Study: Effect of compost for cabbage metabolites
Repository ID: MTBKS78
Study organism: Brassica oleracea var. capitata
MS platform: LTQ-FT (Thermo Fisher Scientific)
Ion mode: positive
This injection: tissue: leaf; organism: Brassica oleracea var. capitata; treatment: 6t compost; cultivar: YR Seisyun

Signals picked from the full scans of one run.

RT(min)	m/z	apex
42.76	188.019	2.3e4
42.76	188.017	2.0e4
42.76	249.206	1.7e4
42.76	609.412	1.4e4
42.76	189.018	1.3e4
42.76	304.646	8.1e3
42.79	814.530	1.5e4
42.79	726.389	8.3e3
42.82	309.997	2.4e4
42.82	546.278	1.5e4
42.86	308.000	2.2e4
42.86	612.208	1.2e4
42.86	376.021	1.0e4
42.89	811.903	1.0e4
42.89	710.474	9.3e3
42.89	708.436	7.7e3
42.93	327.271	2.0e4
42.93	759.480	1.1e4
42.93	223.495	1.0e4
42.96	1123.716	2.7e4
42.96	308.000	2.1e4
42.96	810.454	9.3e3
42.96	1140.577	7.9e3
42.99	382.029	3.0e4
42.99	188.019	2.4e4
42.99	522.355	2.3e4
42.99	495.114	1.8e4
42.99	189.017	1.4e4
42.99	541.615	1.3e4
42.99	469.348	8.8e3
43.03	555.174	1.1e4
43.03	545.943	7.9e3
43.07	376.022	1.1e4
43.07	1101.768	1.0e4
43.07	561.827	8.5e3
43.07	701.476	7.3e3
43.07	699.460	7.2e3
43.10	381.035	3.8e4
43.10	253.086	1.7e4
43.10	540.604	1.4e4
43.10	669.448	1.3e4
43.10	117.589	1.3e4
43.10	629.193	1.1e4
43.10	117.591	9.9e3
43.10	640.286	7.0e3
43.14	1125.607	1.2e4
43.14	188.022	1.1e4
43.14	609.238	8.2e3
43.14	611.310	7.6e3
43.17	311.994	8.0e3
43.21	537.149	1.1e4
43.24	266.232	3.4e4
43.24	696.468	1.6e4
43.24	379.045	1.4e4
43.24	726.346	1.3e4
43.24	405.447	1.1e4
43.24	575.502	8.7e3
43.28	709.471	1.4e4
43.28	304.646	8.2e3
43.28	715.454	7.9e3
43.31	380.039	2.2e4
43.34	621.271	2.6e4
43.34	188.018	2.2e4
43.34	932.660	7.2e3
43.38	541.281	3.5e4
43.38	551.853	2.2e4
43.38	338.342	1.7e4
43.38	739.453	7.4e3
43.41	754.555	1.4e4
43.41	811.903	1.0e4
43.41	853.565	9.9e3
43.45	640.286	1.1e4
43.48	1119.772	1.2e4
43.51	697.480	1.3e4
43.51	622.274	1.2e4
43.51	1134.747	8.3e3
43.51	605.381	8.3e3
43.51	1140.576	7.2e3
43.55	725.439	8.8e3
43.58	915.605	2.4e4
43.58	309.997	2.1e4
43.61	381.035	4.1e4
43.61	933.635	3.5e4
43.61	694.452	1.5e4
43.61	1219.779	1.0e4
43.61	556.173	9.9e3
43.61	235.185	9.6e3
43.61	304.646	8.1e3
43.61	117.591	7.6e3
43.65	721.444	2.0e4
43.65	671.464	1.8e4
43.65	545.944	1.2e4
43.65	1102.622	1.1e4
43.68	266.232	2.5e4
43.68	830.527	1.2e4
43.68	311.995	1.1e4
43.68	665.494	1.1e4
43.68	932.575	1.1e4
43.68	464.130	8.6e3
43.72	308.000	3.2e4
43.72	1124.722	1.6e4
43.72	253.086	1.5e4
43.72	609.238	1.0e4
43.75	188.019	2.7e4
43.78	592.502	2.4e4
43.78	608.268	1.0e4
43.78	833.501	9.6e3
43.82	833.518	3.1e4
43.82	189.018	1.5e4
43.82	1119.646	1.3e4
43.82	916.608	1.2e4
43.82	540.928	8.8e3
43.85	381.035	4.0e4
43.85	188.018	2.6e4
43.85	117.589	1.1e4
43.89	693.449	3.2e4
43.89	753.552	2.7e4
43.89	1118.794	9.9e3
43.89	707.481	9.2e3
43.89	189.019	9.2e3
43.92	591.498	4.7e4
43.92	541.615	1.4e4
43.92	932.609	1.3e4
43.92	253.086	1.2e4
43.95	1125.602	9.4e3
43.99	309.997	2.3e4
43.99	380.037	2.1e4
43.99	641.400	8.8e3
43.99	933.579	7.9e3
43.99	405.447	7.3e3
44.02	672.423	1.7e4
44.02	1124.754	1.1e4
44.06	327.271	2.3e4
44.06	188.020	2.1e4
44.06	249.206	1.2e4
44.06	726.377	1.1e4
44.06	812.419	8.8e3
44.09	1139.571	1.2e4
44.09	556.172	8.4e3
44.09	683.465	8.3e3
44.12	835.517	1.0e4
44.12	613.472	8.7e3
44.12	596.392	8.7e3
44.16	541.281	2.9e4
44.16	469.339	7.5e3
44.19	266.232	3.1e4
44.19	480.157	2.0e4
44.23	189.019	1.5e4
44.23	1219.777	1.2e4
44.23	725.438	8.4e3
44.26	1123.716	2.8e4
44.26	468.441	1.5e4
44.26	189.015	1.3e4
44.26	810.528	9.7e3
44.33	189.018	1.7e4
44.33	957.624	1.3e4
44.33	725.476	1.1e4
44.33	537.149	1.0e4
44.33	708.436	8.7e3
44.33	810.955	7.2e3
44.36	117.590	1.3e4
44.36	345.282	1.2e4
44.36	1101.634	1.1e4
44.40	580.369	1.2e4
44.40	376.022	1.1e4
44.40	304.636	9.5e3
44.47	188.019	2.5e4
44.47	249.206	1.3e4
44.47	378.018	9.1e3
44.47	304.645	8.2e3
44.50	308.000	3.0e4
44.50	1279.708	1.7e4
44.50	939.596	1.5e4
44.50	718.546	1.5e4
44.50	960.574	1.5e4
44.50	378.048	1.1e4
44.50	621.271	9.6e3
44.54	956.565	9.2e3
44.57	954.645	2.0e4
44.57	782.570	1.8e4
44.57	937.532	1.5e4
44.57	775.556	1.4e4
44.57	377.047	1.2e4
44.57	757.525	1.2e4
44.57	709.468	1.0e4
44.57	605.382	1.0e4
44.57	613.439	8.9e3
44.60	1103.702	4.0e4
44.60	954.668	1.7e4
44.60	537.149	1.4e4
44.60	733.465	1.1e4
44.64	775.497	2.1e4
44.64	654.509	1.8e4
44.64	1118.764	1.5e4
44.64	932.573	7.2e3
44.67	188.020	2.1e4
44.67	189.018	1.7e4
44.67	306.742	1.2e4
44.71	938.592	4.0e4
44.71	463.130	2.5e4
